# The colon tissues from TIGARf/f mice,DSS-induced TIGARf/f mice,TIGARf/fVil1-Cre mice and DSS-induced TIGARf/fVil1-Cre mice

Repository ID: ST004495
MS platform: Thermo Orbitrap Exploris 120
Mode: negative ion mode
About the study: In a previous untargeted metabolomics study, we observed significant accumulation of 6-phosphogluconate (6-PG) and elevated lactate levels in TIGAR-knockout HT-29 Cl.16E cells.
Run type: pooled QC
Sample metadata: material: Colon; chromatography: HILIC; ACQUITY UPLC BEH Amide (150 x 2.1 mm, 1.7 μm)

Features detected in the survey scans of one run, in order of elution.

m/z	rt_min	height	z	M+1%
227.065	6.89	1.1e6	-	-
85.004	6.89	8.0e5	-	-
167.044	6.89	2.3e5	-	-
329.087	6.89	1.8e5	-	-
101.024	6.90	2.1e5	-	-
116.072	6.90	1.5e5	-	-
74.025	6.91	3.4e5	-	-
104.035	6.91	2.7e5	-	-
203.021	6.91	2.1e5	-	-
145.014	6.92	1.1e6	1	7
166.997	6.92	1.3e5	-	-
74.025	6.93	4.7e5	-	-
285.070	6.93	3.6e5	1	12
257.028	6.93	2.7e5	-	-
307.052	6.93	2.0e5	-	-
201.997	6.94	1.2e6	1	4
221.004	6.94	1.6e5	-	-
134.895	6.95	1.8e5	-	-
189.013	6.95	3.2e5	-	-
272.086	6.95	2.4e5	-	-
87.009	6.96	2.2e5	-	-
112.052	6.97	2.2e5	-	-
173.093	6.98	3.1e5	-	-
249.047	6.98	1.5e5	-	-
85.004	6.99	7.5e5	-	-
74.025	6.99	6.5e5	-	-
125.024	6.99	4.3e5	-	-
85.029	6.99	3.7e5	-	-
128.035	6.99	3.5e5	-	-
163.025	6.99	3.2e5	-	-
88.040	6.99	2.4e5	-	-
135.030	6.99	2.2e5	-	-
244.130	6.99	2.1e5	-	-
367.105	6.99	1.9e5	-	-
325.125	6.99	1.8e5	-	-
222.062	6.99	8.9e5	1	9
242.052	6.99	6.0e5	-	-
159.030	6.99	5.9e5	1	8
177.040	6.99	5.4e5	1	6
103.004	6.99	5.2e5	-	-
